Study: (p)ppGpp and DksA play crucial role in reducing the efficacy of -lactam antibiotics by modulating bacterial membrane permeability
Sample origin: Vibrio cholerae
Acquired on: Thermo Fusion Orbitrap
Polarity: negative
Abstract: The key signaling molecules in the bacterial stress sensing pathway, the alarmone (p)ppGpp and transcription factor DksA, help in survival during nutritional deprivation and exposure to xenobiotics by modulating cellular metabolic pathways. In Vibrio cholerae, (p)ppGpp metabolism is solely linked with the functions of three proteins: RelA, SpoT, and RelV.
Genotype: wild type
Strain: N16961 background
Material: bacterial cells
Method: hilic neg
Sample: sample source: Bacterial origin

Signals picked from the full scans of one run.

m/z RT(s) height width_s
400.758 659 5.5e3 71
402.756 659 5.1e3 119
75.009 662 3.0e4 218
98.025 662 2.8e4 228
294.903 664 4.7e4 731
134.047 664 4.0e4 82
159.992 664 7.3e3 195
662.767 664 5.8e3 252
306.770 664 5.0e3 50
370.891 666 8.3e3 193
566.788 667 8.4e3 60
336.778 667 6.7e3 121
212.874 669 5.7e3 96
640.720 669 5.5e3 48
98.967 673 4.7e4 57
530.850 675 5.0e3 64
522.779 676 5.2e3 57
166.062 678 6.2e3 43
143.915 678 5.1e3 55
180.840 680 7.1e3 9
121.041 680 6.9e3 172
123.902 682 8.6e3 397
120.057 685 6.4e3 208
144.066 687 5.7e3 128
518.698 687 5.0e3 32
115.040 689 4.4e4 55
136.051 694 1.2e4 224
180.840 694 1.0e4 18
134.036 694 8.2e3 314
670.838 696 5.8e3 62
143.071 698 4.0e4 25
127.051 698 6.9e3 105
151.040 699 7.7e3 296
119.025 699 7.0e3 27
130.041 699 6.6e3 87
378.865 699 5.4e3 154
109.041 701 3.2e4 356
82.030 701 8.2e3 144
169.062 701 6.7e3 37
648.791 701 5.7e3 126
116.972 703 5.0e4 7
434.865 703 5.8e3 96
129.056 705 4.1e4 11
420.721 705 6.6e3 163
115.040 708 4.8e4 25
408.771 710 6.8e3 48
127.001 712 3.7e4 9
265.148 712 5.9e3 224
129.056 714 4.2e4 14
157.087 714 3.9e4 259
326.111 714 5.5e3 246
164.046 717 5.7e3 128
550.814 719 8.8e3 28
490.915 719 6.6e3 80
140.046 719 6.5e3 32
113.061 719 5.9e3 243
134.944 721 8.6e3 80
180.840 721 6.9e3 30
506.805 721 6.4e3 172
158.090 721 5.2e3 162
396.858 721 5.1e3 39
572.860 723 8.1e3 269
134.047 724 3.9e4 57
518.698 724 5.7e3 7
134.894 726 4.5e4 103
114.056 726 6.1e3 390
290.936 726 5.6e3 32
164.021 726 5.1e3 62
588.835 728 8.1e3 154
272.913 728 5.3e3 404
129.056 735 4.9e4 46
115.040 735 4.6e4 21
542.725 737 6.0e3 21
270.216 737 5.6e3 25
83.025 738 5.0e4 94
530.792 738 5.4e3 76
131.071 740 1.4e4 640
107.025 740 1.1e4 312
378.904 740 5.4e3 434
128.035 742 1.7e4 752
346.928 742 5.5e3 14
118.952 742 5.1e3 12
122.025 744 5.3e4 39
136.941 744 5.6e3 71
416.841 744 5.2e3 30
122.036 746 1.1e4 176
506.889 747 7.0e3 46
83.025 753 5.1e4 27
127.001 753 3.8e4 57
564.790 753 9.8e3 259
140.035 753 5.9e3 240
384.784 753 5.6e3 50
392.880 754 2.6e4 694
134.894 756 4.0e4 23
144.075 758 5.2e3 73
370.833 760 1.8e4 736
448.847 760 7.8e3 287
640.720 760 6.1e3 43
468.868 760 5.9e3 241
115.040 761 4.3e4 14
212.874 761 5.9e3 98
165.019 765 2.3e4 757
330.898 765 5.3e3 99
115.040 767 4.3e4 11
183.103 767 5.0e3 107
116.972 769 5.1e4 9
248.869 769 5.1e3 193
83.025 770 4.3e4 16
113.024 770 1.1e4 107
111.045 770 5.0e3 30
164.046 774 5.6e3 16
648.791 774 5.1e3 140
122.025 776 5.3e4 41
115.040 779 4.5e4 21
238.801 781 5.2e3 230
280.888 785 7.8e3 409
127.051 785 5.3e3 135
129.056 786 4.9e4 9
466.813 786 1.6e4 589
468.810 786 1.0e4 294
352.868 788 5.4e3 101
83.025 790 5.0e4 14
199.134 790 1.0e4 651
138.031 790 6.2e3 443
75.009 792 3.6e4 124
566.770 792 5.0e3 230
134.894 793 4.2e4 38
165.041 795 8.8e3 22
624.746 795 5.5e3 101
94.030 795 5.3e3 114
420.251 797 5.3e3 68
116.972 799 5.3e4 22
134.894 801 4.7e4 19
97.041 801 1.5e4 404
201.026 803 4.8e4 339
490.857 803 1.2e4 556
155.046 803 6.2e3 110
518.698 803 5.4e3 52
468.868 804 7.8e3 34
202.960 804 6.5e3 22
324.982 806 5.3e3 11
144.075 808 5.1e3 75
83.025 811 4.5e4 18
394.878 811 8.3e3 128
640.720 811 5.2e3 127
116.972 815 5.4e4 12
129.056 815 4.9e4 27
127.001 815 3.8e4 7
126.019 815 5.1e3 9
322.744 818 6.6e3 43
83.025 820 4.9e4 48
236.971 820 6.3e3 526
134.894 822 3.9e4 7
264.843 822 1.1e4 317
400.758 822 5.0e3 191
134.047 824 3.7e4 19
136.941 826 5.9e3 62
232.837 826 5.1e3 159
320.747 827 5.6e3 315
492.855 831 5.1e3 57
116.972 833 5.3e4 11
129.056 833 4.5e4 25
143.071 833 4.1e4 19
115.040 834 5.2e4 68
143.021 834 5.0e3 19
362.938 836 8.3e3 76
116.972 838 5.3e4 14
180.840 838 9.0e3 122
522.779 838 5.1e3 43
664.765 841 5.2e3 105
506.748 843 5.3e3 140
566.788 845 7.6e3 118
135.031 845 5.3e3 32
129.056 849 4.4e4 23
166.051 849 6.8e3 150
143.071 850 4.7e4 60
326.111 850 5.3e3 106
116.972 854 5.3e4 65
296.901 854 1.3e4 370
75.009 856 4.7e4 73
157.087 857 4.0e4 60
444.823 859 5.6e3 42
402.756 859 5.0e3 58
134.894 861 4.4e4 46
127.001 861 3.7e4 50
134.047 863 4.2e4 30
98.967 864 5.2e4 62
110.036 864 8.6e3 168
269.249 866 5.1e3 161
312.927 868 5.8e3 393
173.551 868 5.7e3 12
211.134 868 5.0e3 172
83.025 870 4.6e4 77
115.051 870 5.9e3 134
492.837 872 6.9e3 34
143.021 872 5.5e3 58
330.898 872 5.2e3 100
129.056 873 4.8e4 35
164.046 873 5.4e3 92
346.928 873 5.0e3 48
144.075 875 5.3e3 30
352.213 877 5.8e3 55
134.047 879 4.2e4 16
174.992 879 3.4e4 578
622.749 879 6.1e3 11
205.160 879 6.0e3 183
220.793 879 5.3e3 72
662.767 880 6.1e3 49
187.010 884 6.9e3 440
75.009 886 4.9e4 26
290.936 886 5.7e3 276
412.957 887 7.5e3 359
151.051 889 5.7e3 313
372.831 889 5.2e3 136
127.001 893 3.6e4 42
85.029 893 6.0e3 204
468.868 893 5.4e3 26
171.066 894 7.8e3 143
112.999 896 6.6e3 41
153.030 900 7.5e3 140
134.047 902 4.3e4 30
134.894 902 4.0e4 46
88.004 902 9.0e3 100
241.181 902 6.3e3 419
180.840 903 6.4e3 46
144.066 903 6.3e3 198
139.015 905 5.4e3 155
510.934 905 5.0e3 74
98.025 907 4.0e4 218
484.842 908 6.4e3 142
143.071 910 4.6e4 42
664.765 912 5.8e3 85
180.840 912 5.6e3 12
408.912 914 1.3e4 637
74.025 914 1.3e4 727
482.844 914 9.8e3 132
162.940 914 5.1e3 46
134.047 917 3.8e4 16
113.061 917 6.2e3 159
87.020 919 7.3e3 349
116.972 921 4.3e4 9
420.779 923 5.2e3 37
115.040 924 5.1e4 173
230.924 924 8.9e3 392
111.009 926 5.5e3 150
129.056 928 4.4e4 14
134.894 930 3.6e4 21
143.978 930 5.2e3 146
84.009 931 2.0e4 189
270.216 931 5.1e3 51
75.009 933 5.3e4 18
134.047 933 4.2e4 74
213.186 935 5.6e3 199
622.749 935 5.2e3 30
134.944 937 7.0e3 122
544.723 937 5.4e3 37
112.004 938 6.7e3 86
127.051 938 5.4e3 46
127.001 942 3.2e4 35
127.076 944 5.8e3 76
202.026 945 8.8e3 312
144.111 949 2.6e4 152
116.035 949 1.8e4 398
192.959 949 1.6e4 399
310.935 951 2.5e4 621
83.025 954 4.1e4 25
98.025 956 4.5e4 44
127.001 956 3.4e4 19
99.020 956 7.8e3 113
670.838 958 5.0e3 69
129.056 960 4.9e4 30
201.026 963 5.3e4 339
378.865 965 5.2e3 260
127.001 967 3.2e4 9
288.887 967 1.1e4 460
167.987 967 5.0e3 23
126.019 972 5.4e3 46
286.890 974 2.1e4 690
142.051 974 8.3e3 539
492.855 974 5.6e3 69
172.106 976 5.3e3 132
129.056 977 4.3e4 11
98.025 981 5.1e4 12
157.087 981 4.1e4 127
121.039 981 7.2e3 32
163.040 981 6.8e3 196
127.001 983 3.5e4 23
180.840 983 6.4e3 28
566.770 984 5.2e3 69
262.846 986 1.2e4 812
312.933 986 7.1e3 42
194.956 988 6.4e3 76
126.019 988 5.8e3 53
156.067 988 5.3e3 254
129.056 990 4.4e4 19
185.118 990 1.6e4 732
132.982 990 9.0e3 164
83.025 991 4.3e4 46
102.019 991 1.5e4 380
123.028 991 5.6e3 233
116.972 993 4.8e4 12
85.004 993 1.5e4 221
314.980 993 1.2e4 367
72.993 995 2.5e4 215
338.893 995 6.2e3 127
330.880 997 5.0e3 51
127.001 1000 3.3e4 18
145.050 1000 6.8e3 378
159.103 1002 8.6e3 235
299.003 1002 6.6e3 99
151.061 1004 8.3e3 472
116.972 1006 5.3e4 44
129.056 1009 4.8e4 30
434.865 1011 5.6e3 21
98.025 1014 4.2e4 9
134.894 1014 3.7e4 46
127.001 1018 3.1e4 11
98.025 1020 4.0e4 7
134.894 1020 3.8e4 11
203.023 1020 8.9e3 358
122.025 1021 5.4e4 19
240.916 1021 8.8e3 214
126.031 1021 6.0e3 76
220.147 1023 3.9e4 298
638.723 1023 5.2e3 21
218.006 1025 1.1e4 406
98.967 1027 5.0e4 37
83.025 1029 3.7e4 24
221.150 1029 7.4e3 81
98.025 1030 5.0e4 9
143.071 1030 4.7e4 81
134.047 1030 4.3e4 134
185.082 1030 7.3e3 242
136.040 1032 8.7e3 185
131.035 1032 6.2e3 187
624.747 1032 5.4e3 169
127.001 1034 3.5e4 16
295.172 1034 7.9e3 54
257.198 1034 5.2e3 37
130.051 1035 6.1e3 305
98.967 1037 4.8e4 79
98.025 1039 4.4e4 39
83.025 1039 3.7e4 16
317.220 1039 6.2e3 68
183.103 1039 5.9e3 178
115.040 1041 5.1e4 25
129.056 1041 4.9e4 14
169.087 1041 6.7e3 632
372.831 1042 5.2e3 67
134.894 1046 3.9e4 25
144.075 1046 5.3e3 183
129.056 1048 4.4e4 18
384.867 1048 1.8e4 626
116.972 1050 4.7e4 12
91.004 1050 1.5e4 502
234.976 1050 1.3e4 695
141.056 1051 7.0e3 208
112.040 1051 6.4e3 63
221.971 1051 5.1e3 62
566.769 1053 5.0e3 28
143.071 1057 4.4e4 21
90.936 1057 5.3e3 85
173.118 1057 5.2e3 270
134.894 1058 4.0e4 19
83.025 1058 3.6e4 30
326.111 1058 5.2e3 228
290.936 1062 6.0e3 76
176.936 1064 6.3e3 109
534.848 1064 5.1e3 90
129.056 1067 4.5e4 10
202.987 1072 1.4e4 532
116.972 1074 4.8e4 26
98.025 1076 4.5e4 9
127.001 1078 3.2e4 26
176.981 1078 5.6e3 117
134.944 1079 6.8e3 118
426.878 1079 5.2e3 102
132.030 1081 6.5e3 118
354.820 1081 5.8e3 113
221.067 1083 5.2e3 190
143.071 1085 4.4e4 26
83.025 1086 3.4e4 14
388.913 1092 6.4e3 116
410.910 1092 5.1e3 14
127.001 1094 3.1e4 9
127.040 1094 7.3e3 307
272.970 1094 5.2e3 30
172.958 1097 3.1e4 497
99.009 1097 9.4e3 506
103.003 1097 8.3e3 203
158.090 1097 5.7e3 380
98.025 1099 4.7e4 23
328.901 1101 1.1e4 372
83.025 1102 3.4e4 21
116.972 1106 4.7e4 20
90.019 1106 5.4e3 157
143.071 1108 4.3e4 20
117.019 1108 2.1e4 364
352.919 1109 5.4e3 34
129.056 1111 4.8e4 20
